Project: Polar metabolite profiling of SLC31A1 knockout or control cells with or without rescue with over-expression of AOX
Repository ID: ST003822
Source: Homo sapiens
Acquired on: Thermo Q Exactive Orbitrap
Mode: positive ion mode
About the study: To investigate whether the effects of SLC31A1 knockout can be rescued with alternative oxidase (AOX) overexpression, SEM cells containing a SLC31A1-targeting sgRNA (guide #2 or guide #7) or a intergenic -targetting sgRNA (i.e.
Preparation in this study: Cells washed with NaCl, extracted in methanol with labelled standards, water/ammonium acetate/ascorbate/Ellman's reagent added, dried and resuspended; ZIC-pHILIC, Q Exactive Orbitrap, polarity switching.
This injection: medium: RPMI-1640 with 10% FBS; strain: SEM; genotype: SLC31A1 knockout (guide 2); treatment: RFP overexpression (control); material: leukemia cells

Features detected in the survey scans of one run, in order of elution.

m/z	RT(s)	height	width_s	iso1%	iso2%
210.197	870	5.7e4	299	-	-
531.060	870	5.0e4	28	-	-
211.169	870	2.5e4	210	-	-
828.420	870	2.5e4	20	-	-
419.061	871	4.4e4	14	-	-
189.135	874	8.7e4	23	-	-
156.138	876	2.8e4	333	-	-
828.086	879	3.3e4	19	-	-
186.197	881	6.1e4	437	-	-
185.165	881	4.2e4	355	-	-
456.937	882	1.1e5	19	19	-
257.933	887	6.2e4	22	-	-
311.179	887	4.5e4	138	-	-
190.119	887	3.8e4	45	-	-
129.066	890	4.8e4	102	-	-
262.888	890	2.7e4	14	-	-
828.252	894	2.5e4	43	-	-
505.063	899	5.6e4	16	-	-
331.001	907	4.1e4	342	-	-
798.993	910	3.8e4	26	30	-
436.341	912	2.8e4	161	-	-
552.102	912	2.5e4	23	-	-
498.109	913	6.9e4	20	-	-
222.112	913	3.2e4	350	-	-
172.133	916	1.1e5	440	-	-
284.196	916	4.6e4	118	-	-
709.929	918	5.1e4	16	-	-
158.118	918	2.6e4	304	-	-
245.194	922	2.7e4	217	-	-
710.216	924	2.7e4	22	-	-
296.045	929	2.8e4	121	-	-
273.254	929	2.6e4	93	-	-
289.248	938	2.7e4	175	-	-
124.041	947	3.5e4	262	-	-
220.925	952	3.3e4	162	-	-
183.078	955	2.8e4	264	-	-
206.114	957	6.9e4	31	-	-
150.055	958	2.6e4	319	-	-
236.124	960	5.0e4	25	-	-
552.102	961	4.1e4	19	-	-
557.053	964	2.5e4	17	-	-
208.154	971	6.2e4	473	-	-
198.149	971	3.2e4	374	-	-
177.106	977	6.3e4	31	-	-
163.033	977	3.5e4	162	-	-
146.093	978	5.7e4	39	-	-
162.087	978	5.3e4	43	-	-
709.929	978	3.5e4	36	-	-
352.971	980	3.4e4	140	-	-
335.944	980	2.7e4	103	-	-
298.993	983	3.3e4	113	-	-
334.960	985	3.1e4	135	-	-
256.984	986	4.1e4	126	-	-
370.981	986	2.6e4	138	-	-
311.944	989	3.4e4	135	-	-
346.981	991	4.3e4	132	-	-
182.078	997	1.5e5	257	-	-
353.954	997	3.2e4	104	-	-
221.017	998	7.6e4	202	-	-
280.983	1000	5.0e4	158	-	-
163.071	1003	1.2e5	33	-	-
378.899	1003	5.3e4	120	-	-
197.017	1005	1.0e5	144	-	-
180.045	1005	2.9e4	307	-	-
400.886	1006	5.4e4	149	-	-
575.086	1006	3.0e4	25	-	-
274.994	1008	8.0e4	152	-	-
158.165	1011	1.9e5	120	-	-
440.942	1011	3.3e4	36	-	-
129.139	1012	2.0e5	112	-	-
141.051	1014	4.6e4	203	-	-
434.333	1017	2.8e4	299	-	-
322.909	1020	6.1e4	160	-	-
140.959	1022	3.7e4	101	-	-
175.090	1025	4.5e4	203	-	-
293.989	1025	2.7e4	104	-	-
218.936	1025	2.6e4	148	-	-
293.005	1028	4.2e4	138	-	-
367.092	1028	2.7e4	101	-	-
375.936	1030	8.6e4	152	-	-
165.079	1030	2.7e4	12	-	-
376.899	1030	2.5e4	54	-	-
119.040	1031	4.3e4	95	-	-
244.933	1031	4.0e4	113	-	-
193.144	1031	3.8e4	379	-	-
297.959	1033	8.5e4	98	-	-
418.892	1033	4.1e4	64	-	-
438.840	1034	6.0e4	48	-	-
137.050	1034	3.2e4	98	-	-
165.081	1034	2.5e4	8	-	-
135.076	1036	7.4e4	31	-	-
304.899	1036	3.3e4	168	-	-
165.080	1036	2.9e4	22	-	-
393.946	1037	7.8e4	118	-	-
452.880	1037	7.3e4	98	23	-
179.061	1037	5.7e4	71	-	-
122.006	1037	4.2e4	174	-	-
142.948	1039	7.4e4	205	-	-
315.970	1039	7.3e4	85	-	-
239.027	1039	5.2e4	96	-	-
278.903	1039	3.7e4	152	-	-
344.891	1040	3.8e4	56	-	-
165.094	1040	2.7e4	28	-	-
351.936	1042	1.1e5	120	-	-
375.902	1042	3.4e4	53	-	-
390.876	1042	3.4e4	54	-	-
165.080	1042	2.8e4	16	-	-
198.001	1044	5.3e4	98	-	-
273.960	1044	5.1e4	92	-	-
202.918	1044	3.4e4	39	-	-
143.040	1045	1.7e5	147	-	-
161.050	1045	1.6e5	115	-	-
237.993	1045	3.1e4	44	-	-
161.999	1045	2.6e4	47	-	-
374.902	1047	2.1e5	76	-	-
296.925	1048	1.2e5	33	-	-
219.983	1048	3.4e4	59	-	-
199.169	1048	2.7e4	71	-	-
300.884	1048	2.5e4	50	-	-
186.944	1050	1.7e5	34	14	14
164.930	1050	9.3e4	50	-	-
422.865	1050	5.5e4	37	-	-
184.920	1050	5.1e4	26	-	-
266.915	1050	4.2e4	40	-	-
400.855	1050	3.9e4	12	-	-
444.847	1050	2.8e4	25	-	-
226.937	1051	1.2e5	12	15	17
218.949	1051	7.0e4	17	-	-
362.897	1051	6.6e4	11	-	-
202.934	1051	4.4e4	12	-	-
300.897	1051	3.6e4	19	-	-
322.878	1051	3.3e4	9	-	-
204.923	1051	3.0e4	9	-	-
160.181	1053	4.7e4	62	-	-
396.847	1053	4.4e4	11	-	-
266.897	1053	4.0e4	11	-	-
462.819	1053	3.9e4	8	-	-
570.807	1054	4.0e4	11	-	-
191.164	1058	2.9e4	12	-	-
152.071	1059	3.5e4	344	-	-
84.963	1062	2.0e5	10	-	-
82.026	1062	1.7e5	7	-	-
464.843	1062	8.3e4	6	-	-
208.060	1062	5.3e4	6	-	-
484.894	1063	1.6e5	9	-	-
147.168	1063	7.7e4	23	-	-
113.071	1063	5.1e4	9	-	-
128.944	1066	3.6e5	9	-	-
234.902	1066	3.0e5	28	-	-
294.872	1066	1.4e5	7	-	-
261.130	1066	1.4e5	21	-	-
70.315	1066	1.3e5	25	-	-
290.884	1066	1.1e5	9	-	-
420.318	1066	1.1e5	358	-	-
302.904	1068	2.6e5	25	-	-
976.660	1068	2.2e5	21	-	-
89.107	1068	1.4e5	12	-	-
77.642	1068	1.2e5	6	-	-
73.196	1068	7.6e4	9	-	-
561.825	1069	3.4e5	25	-	-
823.791	1069	3.3e5	22	-	-
462.877	1069	2.8e5	21	-	-
274.788	1069	1.7e5	18	-	-
75.200	1069	1.1e5	15	-	-
292.876	1071	3.6e5	22	-	-
340.864	1071	3.0e5	25	-	-
969.771	1071	2.7e5	19	-	-
593.805	1071	2.5e5	19	-	-
128.964	1071	2.4e5	23	-	-
332.868	1071	2.1e5	22	-	-
889.740	1071	2.1e5	25	-	-
234.823	1071	2.0e5	31	-	-
846.739	1071	1.9e5	12	-	-
994.698	1071	1.7e5	20	-	-
991.254	1071	1.6e5	18	128	-
655.328	1071	1.5e5	19	-	-
762.758	1071	1.4e5	10	-	-
72.757	1071	1.0e5	29	-	-
77.204	1071	7.9e4	18	-	-
128.938	1072	3.7e5	22	-	-
128.970	1072	3.0e5	26	-	-
656.799	1072	2.8e5	20	-	-
812.298	1072	2.4e5	23	-	-
248.931	1072	2.0e5	21	-	-
413.265	1072	2.0e5	23	-	-
528.851	1072	1.7e5	23	-	-
686.825	1072	1.6e5	15	-	-
408.868	1072	1.5e5	25	-	-
421.900	1072	1.2e5	21	-	-
378.878	1072	1.0e5	13	-	-
356.912	1074	3.5e5	23	-	-
404.885	1074	3.1e5	23	-	-
625.784	1074	3.0e5	28	-	-
771.776	1074	2.8e5	19	-	-
249.965	1074	1.8e5	31	-	-
885.288	1074	1.7e5	16	-	-
611.864	1074	1.5e5	23	-	-
355.928	1074	1.4e5	19	-	-
70.754	1074	1.4e5	25	-	-
886.758	1075	4.0e5	15	-	-
970.740	1075	3.6e5	23	-	-
667.790	1075	3.6e5	16	-	-
678.763	1075	3.4e5	16	-	-
897.750	1075	3.4e5	15	-	-
896.280	1075	2.9e5	13	-	-
634.846	1075	2.9e5	18	-	-
315.936	1075	2.6e5	25	-	-
823.290	1075	2.3e5	26	-	-
781.297	1075	2.3e5	28	-	-
939.746	1075	2.2e5	26	-	-
751.766	1075	2.2e5	22	-	-
949.259	1075	2.1e5	15	76	-
72.758	1075	2.1e5	21	-	-
70.315	1075	2.0e5	19	-	-
843.294	1075	1.9e5	12	-	-
792.287	1075	1.9e5	22	-	-
834.282	1075	1.8e5	16	-	-
398.839	1075	1.8e5	21	-	-
75.200	1075	1.7e5	15	-	-
700.762	1075	1.7e5	19	-	-
773.748	1075	1.6e5	15	-	-
292.908	1075	1.5e5	32	-	-
907.272	1075	1.5e5	28	-	-
708.307	1075	1.5e5	19	-	-
79.646	1075	1.4e5	10	-	-
82.089	1075	1.4e5	19	-	-
72.081	1075	1.4e5	281	-	-
88.978	1075	1.2e5	21	-	-
759.814	1075	1.2e5	12	-	-
100.752	1075	9.9e4	13	-	-
85.219	1075	8.9e4	31	-	-
98.309	1075	8.7e4	16	-	-
103.194	1075	7.5e4	13	-	-
848.711	1077	4.0e5	19	-	-
802.777	1077	3.9e5	19	-	-
824.761	1077	3.7e5	15	-	-
740.781	1077	3.6e5	15	-	-
645.806	1077	3.4e5	18	-	-
888.734	1077	3.4e5	10	-	-
426.867	1077	3.3e5	19	-	-
594.802	1077	3.0e5	20	-	-
550.839	1077	2.9e5	16	-	-
855.757	1077	2.9e5	9	-	-
835.751	1077	2.6e5	9	-	-
770.305	1077	2.5e5	23	62	-
854.286	1077	2.3e5	21	-	-
583.808	1077	2.3e5	13	-	-
972.714	1077	2.2e5	26	-	-
695.844	1077	2.2e5	16	-	-
709.778	1077	2.2e5	18	-	-
981.733	1077	2.1e5	18	-	-
123.055	1077	2.1e5	26	-	-
317.915	1077	2.0e5	23	-	-
298.921	1077	1.9e5	26	-	-
122.096	1077	1.9e5	16	-	-
104.992	1077	1.8e5	31	-	-
980.261	1077	1.8e5	13	-	-
802.811	1077	1.6e5	18	-	-
750.294	1077	1.3e5	18	-	-
73.196	1077	1.2e5	13	-	-
91.420	1077	1.0e5	21	-	-
107.641	1077	9.2e4	13	-	-
793.760	1078	4.1e5	13	-	-
466.840	1078	3.7e5	9	-	-
572.802	1078	2.7e5	16	-	-
234.820	1078	2.1e5	7	-	-
550.870	1078	2.1e5	19	-	-
728.317	1078	1.8e5	18	86	-
77.642	1078	1.5e5	18	-	-
837.718	1078	1.2e5	18	-	-
95.217	1078	1.1e5	19	-	-
77.641	1078	1.1e5	12	-	-
341.047	1078	9.9e4	21	-	-
86.974	1078	8.5e4	19	-	-
499.827	1080	3.8e5	22	-	-
106.971	1080	3.8e5	34	-	-
549.869	1080	3.4e5	16	-	-
168.955	1080	2.9e5	12	-	-
519.838	1080	2.4e5	23	-	-
274.890	1080	2.4e5	19	-	-
686.324	1080	2.2e5	16	-	-
275.029	1080	1.7e5	21	-	-
739.309	1080	1.6e5	23	-	-
342.895	1080	1.2e5	15	-	-
217.105	1080	1.1e5	15	-	-
132.066	1081	4.1e5	135	-	-
633.846	1081	3.8e5	26	-	-
84.963	1081	3.6e5	10	-	-
297.921	1081	3.4e5	23	-	-
729.788	1081	3.0e5	26	-	-
801.808	1081	2.9e5	22	-	-
865.277	1081	2.1e5	23	-	-
539.847	1081	1.7e5	26	-	-
327.007	1081	1.6e5	121	-	-
414.005	1081	1.4e5	12	-	-
213.110	1083	3.2e5	25	-	-
870.694	1083	3.0e5	23	-	-
711.750	1083	2.5e5	20	-	-
235.012	1083	2.2e5	25	-	-
274.791	1083	1.5e5	21	-	-
102.128	1083	1.0e5	27	-	-
74.060	1083	9.7e4	16	-	-
88.112	1083	8.8e4	12	-	-
761.788	1084	2.0e5	25	-	-
689.767	1084	1.5e5	21	-	-
286.928	1085	2.2e5	34	-	-
235.015	1085	1.7e5	13	-	-
226.936	1085	1.1e5	16	-	-
484.843	1085	1.1e5	12	-	-
136.021	1087	9.2e4	16	-	-
112.112	1087	7.4e4	19	-	-
113.071	1087	5.4e4	28	-	-
123.055	1088	3.2e5	6	-	-
186.944	1088	1.5e5	19	-	-
172.153	1088	1.1e5	118	-	-
185.092	1088	1.0e5	117	-	-
84.963	1090	2.1e5	7	-	-
378.878	1090	1.4e5	16	-	-
128.940	1090	1.3e5	12	-	-
735.804	1090	8.2e4	12	-	-
89.107	1090	7.7e4	19	-	-
757.782	1090	6.0e4	9	-	-
136.062	1091	1.7e5	117	-	-
144.982	1091	1.1e5	114	-	-
352.899	1091	1.1e5	9	-	-
190.050	1091	8.9e4	116	-	-
158.165	1091	8.8e4	85	-	-
378.904	1091	4.2e4	10	-	-
180.964	1093	2.7e5	22	-	-
111.055	1093	2.0e5	138	-	-
160.181	1093	7.1e4	108	-	-
630.780	1094	2.8e5	12	-	-
838.757	1094	1.4e5	12	-	-
736.745	1094	1.3e5	15	-	-
780.705	1094	1.0e5	7	-	-
171.138	1094	9.8e4	113	-	-
842.705	1094	8.3e4	7	-	-
714.735	1094	8.1e4	7	-	-
944.723	1094	8.0e4	10	-	-
155.045	1094	4.9e4	107	-	-
524.820	1096	4.1e5	12	-	-
586.819	1096	3.3e5	13	-	-
648.818	1096	3.0e5	12	-	-
564.836	1096	3.0e5	15	-	-
692.779	1096	2.9e5	9	-	-
670.801	1096	2.7e5	13	-	-
732.799	1096	2.6e5	9	-	-
140.972	1096	2.5e5	53	-	-
330.876	1096	2.4e5	16	-	-
652.764	1096	2.2e5	10	-	-
714.762	1096	2.1e5	13	-	-
608.776	1096	2.0e5	12	-	-
674.741	1096	1.9e5	12	-	-
436.839	1096	1.8e5	15	-	-
626.835	1096	1.7e5	9	-	-
922.746	1096	1.6e5	7	-	-
710.816	1096	1.5e5	12	-	-
900.762	1096	1.4e5	12	-	-
816.781	1096	1.4e5	12	-	-
776.759	1096	1.3e5	9	-	-
798.744	1096	1.2e5	9	-	-
820.727	1096	1.1e5	9	-	-
984.745	1096	1.0e5	10	-	-
130.159	1096	8.3e4	49	-	-
504.837	1096	6.0e4	9	-	-
504.812	1096	5.7e4	7	-	-
420.854	1096	5.5e4	10	-	-
544.858	1096	3.6e4	10	-	-
542.858	1097	4.1e5	15	-	-
546.803	1097	2.5e5	15	-	-
608.802	1097	2.3e5	15	-	-
754.777	1097	2.2e5	7	-	-
144.932	1097	1.9e5	24	-	-
464.817	1097	9.3e4	13	-	-
374.891	1097	7.3e4	16	-	-
188.092	1097	6.7e4	110	-	-
758.722	1097	6.6e4	10	-	-
175.090	1097	5.2e4	104	-	-
86.060	1097	5.1e4	113	-	-
138.055	1097	4.8e4	80	-	-
146.929	1097	4.6e4	12	-	-
296.131	1097	4.2e4	67	-	-
396.872	1099	4.0e5	15	-	-
144.933	1099	2.7e5	6	-	-
770.752	1099	1.3e5	9	-	-
832.755	1099	8.7e4	12	-	-
184.181	1099	7.9e4	55	-	-
458.874	1099	6.4e4	15	-	-
315.174	1099	4.8e4	52	-	-
222.917	1099	4.7e4	36	-	-
230.908	1099	4.0e4	9	-	-
584.756	1100	2.8e5	14	-	-
518.812	1100	2.4e5	18	-	-
602.794	1100	1.8e5	14	-	-
646.754	1100	1.7e5	10	-	-
414.819	1100	1.6e5	14	-	-
708.753	1100	1.4e5	12	-	-
686.770	1100	1.4e5	15	-	-
562.774	1100	1.4e5	12	-	-
624.772	1100	1.3e5	15	-	-
